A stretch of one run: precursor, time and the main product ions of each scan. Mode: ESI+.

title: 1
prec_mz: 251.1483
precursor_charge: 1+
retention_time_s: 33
msms:
- [51.934, 1211]
- [54.028, 4836]
- [55.034, 4834]
- [55.928, 1500]
- [56.042, 10000]
- [56.933, 1403]
- [66.026, 4412]
- [67.992, 1329]
- [68.031, 1293]
- [69.039, 1501]
- [70.942, 1672]
- [72.930, 2039]
- [81.036, 7539]
- [81.948, 2169]
- [82.042, 1990]
- [83.050, 7456]
- [93.033, 3704]
- [97.063, 1309]
- [104.034, 2366]
- [106.026, 1433]
- [109.063, 2489]
- [110.059, 2883]

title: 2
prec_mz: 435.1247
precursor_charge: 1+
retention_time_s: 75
msms:
- [54.027, 450]
- [55.038, 1521]
- [77.031, 566]
- [80.043, 4932]
- [81.041, 3997]
- [82.047, 2482]
- [96.074, 1249]
- [99.038, 551]
- [103.024, 1128]
- [103.048, 4333]
- [121.038, 3699]
- [122.064, 10000]
- [122.955, 451]
- [123.044, 656]
- [123.074, 595]
- [124.079, 2473]
- [141.024, 751]
- [144.054, 2996]
- [154.075, 2424]
- [159.032, 1418]
- [192.041, 1335]
- [200.977, 931]

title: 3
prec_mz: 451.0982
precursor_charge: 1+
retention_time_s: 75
msms:
- [56.046, 2505]
- [56.961, 10000]
- [81.041, 2896]
- [84.074, 9902]
- [84.956, 3633]
- [105.063, 2639]
- [114.083, 3352]
- [138.934, 6533]
- [145.069, 1339]
- [147.045, 5356]
- [157.046, 1671]
- [165.036, 1733]
- [169.067, 1364]
- [172.083, 4084]
- [176.075, 411]
- [191.009, 6191]
- [235.029, 1125]
- [243.979, 1243]
- [392.897, 4648]

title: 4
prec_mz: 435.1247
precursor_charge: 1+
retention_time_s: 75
msms:
- [54.031, 8887]
- [54.973, 319]
- [55.040, 5811]
- [56.960, 3171]
- [80.048, 6025]
- [81.045, 10000]
- [82.048, 1964]
- [88.023, 1543]
- [91.056, 1733]
- [108.067, 920]
- [109.058, 1581]
- [121.073, 3096]
- [122.070, 7788]
- [130.060, 1170]
- [160.034, 4153]
- [181.069, 2172]
- [184.041, 982]
- [185.029, 2517]
- [186.062, 1602]
- [223.051, 1288]
- [227.075, 1006]

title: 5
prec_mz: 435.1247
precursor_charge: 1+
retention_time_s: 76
msms:
- [55.024, 1470]
- [81.027, 10000]
- [84.061, 635]
- [104.024, 1862]
- [110.044, 2012]
- [122.044, 5044]
- [123.049, 659]
- [126.012, 603]
- [128.920, 972]
- [130.033, 728]
- [131.056, 856]
- [158.023, 1725]
- [159.039, 1396]
- [160.993, 814]
- [183.000, 836]
- [183.028, 1163]
- [209.012, 878]
- [217.989, 1346]
- [238.027, 887]
- [262.020, 909]
- [263.083, 702]
- [416.454, 731]

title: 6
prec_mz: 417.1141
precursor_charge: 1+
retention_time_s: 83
msms:
- [106.035, 1711]
- [107.045, 6387]
- [128.963, 1453]
- [130.060, 3267]
- [145.065, 8071]
- [145.093, 449]
- [147.054, 6167]
- [189.889, 2712]
- [198.067, 6313]
- [199.070, 6348]
- [243.107, 3718]
- [290.096, 10000]

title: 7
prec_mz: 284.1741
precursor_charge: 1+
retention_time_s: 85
msms:
- [51.017, 2397]
- [54.028, 7476]
- [55.047, 1204]
- [65.032, 8652]
- [67.974, 1060]
- [76.010, 880]
- [77.030, 5283]
- [90.023, 4670]
- [92.040, 10000]
- [93.049, 737]
- [102.021, 4224]
- [103.028, 870]
- [104.039, 1045]
- [105.022, 1283]
- [116.035, 806]
- [117.036, 1083]
- [120.031, 2394]
- [130.022, 1023]
- [130.049, 2172]
- [131.017, 744]
- [131.056, 768]
- [132.028, 1246]

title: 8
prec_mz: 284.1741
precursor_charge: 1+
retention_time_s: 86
msms:
- [51.016, 794]
- [54.028, 10000]
- [65.032, 6880]
- [66.034, 999]
- [77.030, 4067]
- [79.028, 703]
- [89.025, 559]
- [90.025, 963]
- [91.044, 731]
- [92.040, 5806]
- [102.022, 3823]
- [102.038, 995]
- [116.040, 1301]
- [121.034, 536]
- [130.012, 753]
- [130.052, 914]
- [131.048, 586]
- [132.027, 955]
- [141.047, 552]
- [146.080, 656]
- [195.070, 1033]
- [214.036, 648]

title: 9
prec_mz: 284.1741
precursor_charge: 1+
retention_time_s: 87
msms:
- [51.017, 1798]
- [54.028, 5171]
- [55.011, 1407]
- [55.030, 1456]
- [56.043, 892]
- [65.031, 4995]
- [68.044, 1052]
- [74.009, 999]
- [75.016, 1576]
- [76.009, 1304]
- [77.030, 10000]
- [90.023, 905]
- [90.035, 899]
- [92.040, 6484]
- [102.022, 6318]
- [103.023, 930]
- [104.036, 1038]
- [108.046, 974]
- [116.043, 1204]
- [120.031, 1532]
- [129.031, 1306]
- [170.047, 1018]

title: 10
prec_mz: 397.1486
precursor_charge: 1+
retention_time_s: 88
msms:
- [54.028, 525]
- [55.011, 472]
- [65.032, 553]
- [68.042, 696]
- [77.031, 1586]
- [91.047, 562]
- [92.041, 3340]
- [102.022, 743]
- [104.037, 1791]
- [119.049, 1882]
- [120.032, 3965]
- [128.035, 457]
- [129.029, 891]
- [130.015, 1886]
- [130.051, 989]
- [132.031, 2214]
- [147.041, 10000]
- [148.025, 1932]
- [148.043, 1539]
- [169.062, 513]
- [173.060, 873]
- [187.069, 1482]

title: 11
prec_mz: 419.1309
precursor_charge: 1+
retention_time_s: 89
msms:
- [67.053, 3408]
- [82.016, 10000]
- [83.060, 2272]
- [113.889, 3914]
- [116.015, 3982]
- [121.031, 3423]
- [128.038, 2299]
- [130.060, 2737]
- [142.011, 2174]
- [168.084, 3914]
- [174.016, 5015]
- [184.076, 3149]
- [217.105, 4382]
- [218.091, 4473]
- [279.112, 3796]
- [289.065, 1125]

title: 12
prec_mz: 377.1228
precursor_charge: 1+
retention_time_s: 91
msms:
- [77.038, 3423]
- [82.027, 1172]
- [85.027, 981]
- [90.033, 776]
- [92.048, 4338]
- [93.053, 905]
- [102.031, 2223]
- [103.051, 932]
- [104.047, 2147]
- [116.047, 848]
- [117.051, 1128]
- [120.045, 1597]
- [130.027, 3589]
- [130.063, 3420]
- [131.025, 1042]
- [131.065, 784]
- [140.047, 2065]
- [147.055, 10000]
- [148.058, 1337]
- [158.062, 706]
- [184.064, 946]
- [185.066, 2588]

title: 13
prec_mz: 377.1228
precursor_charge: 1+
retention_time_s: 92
msms:
- [65.039, 1437]
- [77.037, 2903]
- [82.028, 2397]
- [92.048, 4883]
- [102.035, 3245]
- [103.034, 1473]
- [103.052, 1105]
- [104.048, 2371]
- [120.043, 5693]
- [129.043, 3123]
- [130.027, 7544]
- [130.065, 4624]
- [132.040, 1680]
- [140.050, 2076]
- [145.039, 1416]
- [147.053, 10000]
- [148.054, 2781]
- [157.074, 1154]
- [158.060, 2233]
- [167.063, 2803]
- [185.066, 2164]
- [195.056, 983]

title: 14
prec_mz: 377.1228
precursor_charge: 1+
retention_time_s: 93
msms:
- [65.038, 3047]
- [76.027, 791]
- [77.036, 2366]
- [82.025, 1161]
- [92.047, 4050]
- [98.065, 855]
- [102.032, 4761]
- [104.049, 3772]
- [116.921, 1176]
- [120.042, 1693]
- [128.049, 980]
- [129.042, 1045]
- [130.027, 4832]
- [130.064, 1307]
- [140.043, 1159]
- [145.040, 932]
- [147.053, 10000]
- [156.062, 898]
- [158.062, 1137]
- [158.082, 981]
- [167.055, 1921]
- [185.069, 1848]

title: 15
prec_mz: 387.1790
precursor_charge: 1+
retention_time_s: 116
msms:
- [51.018, 293]
- [53.032, 268]
- [55.048, 164]
- [65.033, 420]
- [77.030, 5430]
- [78.034, 463]
- [79.046, 4570]
- [80.048, 606]
- [81.056, 103]
- [91.043, 922]
- [103.042, 2395]
- [104.042, 432]
- [105.058, 10000]
- [106.061, 1132]
- [119.038, 174]
- [128.048, 172]
- [143.068, 135]
- [156.062, 195]
- [159.101, 121]
- [191.050, 130]
- [192.054, 128]
- [258.066, 102]

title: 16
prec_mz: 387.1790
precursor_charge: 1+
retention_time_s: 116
msms:
- [51.017, 361]
- [65.031, 378]
- [77.030, 3347]
- [78.034, 219]
- [79.045, 4478]
- [80.050, 369]
- [91.044, 822]
- [92.050, 101]
- [95.070, 205]
- [103.042, 1241]
- [103.089, 188]
- [104.047, 222]
- [105.058, 10000]
- [106.063, 804]
- [115.039, 119]
- [119.034, 224]
- [120.039, 138]
- [141.050, 177]
- [170.082, 117]

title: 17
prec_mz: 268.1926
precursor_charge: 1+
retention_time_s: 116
msms:
- [51.017, 1042]
- [63.015, 875]
- [65.032, 2135]
- [66.038, 2307]
- [77.030, 5254]
- [80.040, 2106]
- [91.044, 3835]
- [92.048, 1461]
- [104.040, 921]
- [117.044, 1997]
- [118.051, 5073]
- [119.054, 1577]
- [127.038, 930]
- [128.046, 2808]
- [129.052, 1295]
- [154.046, 974]
- [166.046, 2581]
- [167.054, 10000]
- [168.062, 5366]
- [169.065, 1425]
- [182.072, 864]
- [183.072, 1498]

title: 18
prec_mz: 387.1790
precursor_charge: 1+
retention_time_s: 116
msms:
- [51.016, 287]
- [65.029, 218]
- [71.039, 137]
- [77.029, 3779]
- [79.045, 3618]
- [80.046, 259]
- [81.021, 125]
- [91.042, 831]
- [103.042, 2192]
- [104.049, 142]
- [105.058, 10000]
- [106.061, 568]
- [119.034, 210]

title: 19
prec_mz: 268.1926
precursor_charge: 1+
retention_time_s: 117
msms:
- [51.017, 1309]
- [65.030, 2632]
- [66.039, 4219]
- [77.030, 4658]
- [78.034, 1271]
- [80.038, 3843]
- [91.043, 6523]
- [92.047, 1907]
- [94.050, 1251]
- [107.049, 2024]
- [115.046, 1188]
- [117.044, 2512]
- [118.052, 5000]
- [119.056, 1445]
- [128.044, 2321]
- [129.051, 2258]
- [155.051, 1177]
- [167.054, 10000]
- [168.061, 6191]
- [182.073, 2817]
- [183.066, 1539]
- [184.075, 1256]

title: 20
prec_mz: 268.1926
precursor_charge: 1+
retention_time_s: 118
msms:
- [53.031, 3191]
- [65.030, 3513]
- [66.036, 4529]
- [77.029, 7427]
- [79.045, 2084]
- [80.039, 4451]
- [91.040, 2620]
- [93.046, 2661]
- [106.054, 1814]
- [107.048, 2930]
- [117.043, 2455]
- [118.052, 8403]
- [119.051, 1376]
- [128.046, 3794]
- [156.067, 1969]
- [166.048, 3894]
- [167.052, 10000]
- [168.061, 7397]
- [169.065, 1759]
- [182.059, 1294]
- [182.073, 2007]
- [183.072, 1772]

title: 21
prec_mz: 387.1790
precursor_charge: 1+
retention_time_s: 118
msms:
- [50.009, 136]
- [51.017, 417]
- [57.024, 154]
- [65.031, 372]
- [77.030, 4619]
- [78.032, 530]
- [79.046, 4939]
- [80.049, 323]
- [91.044, 767]
- [92.045, 130]
- [93.058, 148]
- [103.043, 2203]
- [104.042, 146]
- [105.059, 10000]
- [106.062, 1284]
- [179.057, 106]

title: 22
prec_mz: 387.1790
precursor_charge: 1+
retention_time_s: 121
msms:
- [51.017, 307]
- [53.032, 322]
- [55.052, 109]
- [65.031, 360]
- [69.026, 317]
- [77.029, 5757]
- [78.034, 187]
- [79.046, 4036]
- [80.047, 328]
- [91.044, 913]
- [93.061, 164]
- [103.042, 1833]
- [104.047, 108]
- [105.058, 10000]
- [106.064, 668]

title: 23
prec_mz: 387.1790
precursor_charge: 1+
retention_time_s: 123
msms:
- [51.017, 505]
- [55.048, 197]
- [56.934, 137]
- [65.031, 147]
- [71.048, 129]
- [72.987, 265]
- [77.030, 4509]
- [78.033, 505]
- [79.046, 2920]
- [80.048, 260]
- [88.011, 295]
- [89.015, 179]
- [91.044, 558]
- [93.049, 148]
- [99.031, 150]
- [103.043, 1851]
- [104.049, 187]
- [105.058, 10000]
- [106.060, 1372]
- [107.032, 177]
- [119.038, 189]
- [169.073, 131]

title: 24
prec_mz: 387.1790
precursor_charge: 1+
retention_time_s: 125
msms:
- [51.017, 112]
- [53.032, 157]
- [65.032, 109]
- [77.030, 4038]
- [78.035, 156]
- [79.046, 4497]
- [80.048, 186]
- [91.044, 1060]
- [103.044, 2942]
- [105.059, 10000]
- [106.061, 528]

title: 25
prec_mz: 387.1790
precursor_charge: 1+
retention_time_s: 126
msms:
- [51.017, 320]
- [57.024, 133]
- [57.063, 122]
- [65.033, 415]
- [66.036, 199]
- [77.030, 5093]
- [78.033, 242]
- [79.046, 4453]
- [80.049, 162]
- [91.043, 281]
- [92.050, 104]
- [103.043, 2178]
- [104.046, 255]
- [105.058, 10000]
- [106.063, 858]
- [119.035, 305]

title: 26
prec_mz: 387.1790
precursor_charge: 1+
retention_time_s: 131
msms:
- [51.017, 419]
- [52.020, 286]
- [53.032, 276]
- [65.031, 327]
- [66.034, 238]
- [67.043, 142]
- [69.023, 208]
- [77.029, 4307]
- [78.032, 819]
- [79.045, 6362]
- [80.048, 457]
- [91.042, 677]
- [103.042, 2627]
- [104.043, 298]
- [105.058, 10000]
- [106.060, 1052]
- [107.065, 286]
- [119.034, 603]
- [119.072, 172]
- [142.062, 134]
- [182.064, 206]
- [325.138, 165]

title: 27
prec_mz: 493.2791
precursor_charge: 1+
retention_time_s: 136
msms:
- [55.052, 1211]
- [57.055, 217]
- [70.062, 254]
- [72.080, 7466]
- [77.037, 176]
- [81.040, 353]
- [85.063, 184]
- [91.049, 180]
- [93.071, 384]
- [96.078, 251]
- [103.052, 529]
- [104.055, 242]
- [115.049, 147]
- [120.080, 10000]
- [121.084, 532]
- [144.080, 151]
- [146.104, 161]
- [169.072, 164]
- [174.128, 217]
- [229.072, 151]
- [325.705, 217]
- [406.664, 139]

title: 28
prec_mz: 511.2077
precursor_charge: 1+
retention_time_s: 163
msms:
- [57.062, 9155]
- [58.068, 3621]
- [60.037, 4966]
- [70.058, 7949]
- [71.004, 6934]
- [71.063, 10000]
- [84.071, 2401]
- [88.071, 4329]
- [95.075, 5410]
- [102.080, 5112]
- [103.045, 6436]
- [105.057, 4307]
- [118.052, 4282]
- [130.051, 4636]
- [132.066, 3037]
- [135.087, 2291]
- [164.079, 2355]
- [171.078, 2566]
- [186.101, 5264]
- [198.055, 7227]
- [224.057, 2722]
- [296.109, 2527]

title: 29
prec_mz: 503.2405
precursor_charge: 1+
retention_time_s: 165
msms:
- [77.038, 2250]
- [79.053, 2394]
- [91.053, 2747]
- [103.052, 823]
- [104.059, 361]
- [105.069, 10000]
- [106.072, 821]
- [119.046, 779]
- [119.084, 5449]
- [120.088, 551]
- [131.070, 321]
- [132.080, 768]
- [133.063, 393]
- [134.095, 357]
- [144.078, 555]
- [158.097, 354]
- [174.130, 963]
- [175.128, 474]
- [182.092, 417]
- [198.127, 522]
- [315.182, 304]
- [316.180, 459]

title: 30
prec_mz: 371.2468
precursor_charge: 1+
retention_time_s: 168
msms:
- [116.058, 157]
- [157.089, 1190]
- [158.094, 411]
- [167.073, 163]
- [168.075, 281]
- [181.089, 168]
- [182.092, 692]
- [183.097, 177]
- [184.111, 2061]
- [185.115, 306]
- [198.125, 507]
- [199.133, 131]
- [324.158, 196]
- [325.169, 509]
- [326.171, 140]
- [339.185, 10000]
- [339.264, 151]
- [340.189, 3149]
- [341.188, 508]
- [355.211, 163]

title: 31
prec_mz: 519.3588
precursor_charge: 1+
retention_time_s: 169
msms:
- [57.070, 363]
- [77.037, 359]
- [81.069, 517]
- [88.020, 714]
- [91.052, 467]
- [106.065, 848]
- [117.056, 762]
- [118.064, 3079]
- [130.064, 789]
- [131.070, 331]
- [132.079, 6265]
- [133.083, 1049]
- [134.094, 699]
- [142.074, 283]
- [144.079, 2074]
- [145.087, 1982]
- [146.091, 625]
- [158.095, 1851]
- [159.102, 3716]
- [160.110, 461]
- [174.126, 10000]
- [175.131, 1437]

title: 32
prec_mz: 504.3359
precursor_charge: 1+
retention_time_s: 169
msms:
- [91.056, 1133]
- [103.053, 502]
- [106.065, 2169]
- [109.063, 463]
- [117.056, 2063]
- [118.064, 5005]
- [129.069, 595]
- [130.062, 988]
- [131.071, 2236]
- [132.080, 10000]
- [133.085, 1748]
- [134.094, 539]
- [143.073, 500]
- [144.079, 3127]
- [145.089, 5269]
- [146.096, 859]
- [158.095, 3525]
- [159.102, 3796]
- [174.127, 7124]
- [175.130, 2236]
- [198.116, 693]
- [340.193, 447]

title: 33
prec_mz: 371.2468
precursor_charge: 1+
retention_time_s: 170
msms:
- [115.052, 131]
- [118.063, 110]
- [128.059, 234]
- [156.083, 245]
- [157.087, 1460]
- [158.092, 379]
- [167.070, 125]
- [168.079, 118]
- [181.086, 127]
- [182.096, 632]
- [183.101, 224]
- [184.110, 1284]
- [196.110, 238]
- [198.125, 240]
- [323.155, 107]
- [325.169, 507]
- [326.175, 331]
- [337.167, 132]
- [339.185, 10000]
- [340.188, 2886]
- [341.187, 362]
- [355.212, 236]

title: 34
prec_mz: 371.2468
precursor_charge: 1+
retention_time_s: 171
msms:
- [77.037, 556]
- [115.053, 1731]
- [117.065, 614]
- [143.069, 510]
- [152.974, 500]
- [154.063, 934]
- [157.088, 2529]
- [158.095, 947]
- [167.066, 508]
- [168.073, 646]
- [169.073, 727]
- [182.095, 1409]
- [184.082, 706]
- [184.108, 3159]
- [212.081, 809]
- [310.148, 543]
- [324.153, 513]
- [325.167, 1256]
- [339.181, 10000]
- [340.185, 2983]
- [341.196, 497]
- [355.208, 941]

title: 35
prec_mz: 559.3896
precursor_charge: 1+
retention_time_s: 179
msms:
- [158.096, 1226]
- [159.097, 1593]
- [174.126, 2206]
- [182.091, 1256]
- [184.110, 1761]
- [198.127, 10000]
- [199.132, 3643]
- [214.162, 1401]
- [315.182, 1423]
- [341.197, 2715]
- [342.205, 1378]
- [355.212, 2876]
- [356.220, 3372]
- [357.229, 3235]
- [371.246, 7852]
- [372.246, 4385]
- [499.293, 1329]
- [513.305, 1340]
- [514.320, 6484]
- [515.325, 2305]
- [528.328, 3450]
- [529.333, 2810]

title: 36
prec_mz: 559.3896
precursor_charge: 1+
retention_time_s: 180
msms:
- [157.085, 1439]
- [158.094, 5044]
- [174.128, 2356]
- [184.109, 2476]
- [198.126, 10000]
- [199.134, 5791]
- [214.154, 2830]
- [313.168, 1534]
- [315.182, 1580]
- [318.203, 1229]
- [341.196, 2559]
- [355.210, 1593]
- [356.221, 4392]
- [357.222, 3945]
- [371.246, 9438]
- [372.250, 3367]
- [484.274, 1277]
- [498.294, 1743]
- [499.294, 1654]
- [514.317, 8184]
- [515.326, 4253]
- [528.339, 2357]

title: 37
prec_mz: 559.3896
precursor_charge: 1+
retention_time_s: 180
msms:
- [132.078, 1538]
- [157.086, 1031]
- [158.096, 4133]
- [174.124, 2458]
- [184.110, 1471]
- [198.126, 10000]
- [199.131, 3369]
- [214.157, 2216]
- [301.164, 1307]
- [315.180, 1904]
- [341.193, 2234]
- [355.210, 2715]
- [356.219, 2482]
- [357.227, 4397]
- [358.234, 1310]
- [371.245, 7710]
- [372.246, 1720]
- [498.283, 1597]
- [499.291, 1101]
- [514.318, 3691]
- [515.322, 1628]
- [528.333, 2317]

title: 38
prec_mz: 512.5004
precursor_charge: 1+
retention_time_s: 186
msms:
- [55.063, 2264]
- [57.080, 10000]
- [58.081, 1089]
- [67.065, 522]
- [70.079, 1661]
- [71.080, 931]
- [71.099, 1689]
- [83.100, 471]
- [85.116, 992]
- [88.091, 1957]
- [94.080, 287]
- [95.103, 601]
- [102.110, 1357]
- [119.104, 280]
- [143.109, 436]
- [200.173, 297]
- [230.017, 388]
- [300.031, 275]
- [304.121, 291]
- [309.353, 311]
- [322.904, 319]
- [486.520, 341]

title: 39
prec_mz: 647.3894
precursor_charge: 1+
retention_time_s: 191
msms:
- [57.029, 2307]
- [57.067, 10000]
- [69.034, 5469]
- [79.054, 1586]
- [85.025, 1331]
- [105.071, 1930]
- [132.087, 2314]
- [147.116, 5996]
- [174.128, 2876]
- [204.171, 2185]
- [235.049, 3948]
- [237.095, 1288]
- [288.147, 1040]
- [291.104, 1320]
- [319.231, 760]
- [353.174, 1241]
- [405.242, 297]
- [506.212, 918]

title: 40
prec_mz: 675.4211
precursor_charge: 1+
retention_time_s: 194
msms:
- [69.031, 4578]
- [83.046, 2433]
- [88.020, 2135]
- [93.069, 8193]
- [105.067, 4004]
- [106.034, 4253]
- [107.007, 2573]
- [111.048, 10000]
- [119.080, 4177]
- [134.091, 7808]
- [135.076, 4270]
- [136.079, 2272]
- [174.130, 2932]
- [182.095, 2123]
- [217.071, 2087]
- [235.119, 3450]
- [238.163, 3596]
- [261.100, 2705]
- [357.205, 4529]
- [368.836, 2141]
- [381.220, 1776]
- [562.257, 2363]

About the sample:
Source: Antarctic bacteria
Mass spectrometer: Agilent QTOF
Study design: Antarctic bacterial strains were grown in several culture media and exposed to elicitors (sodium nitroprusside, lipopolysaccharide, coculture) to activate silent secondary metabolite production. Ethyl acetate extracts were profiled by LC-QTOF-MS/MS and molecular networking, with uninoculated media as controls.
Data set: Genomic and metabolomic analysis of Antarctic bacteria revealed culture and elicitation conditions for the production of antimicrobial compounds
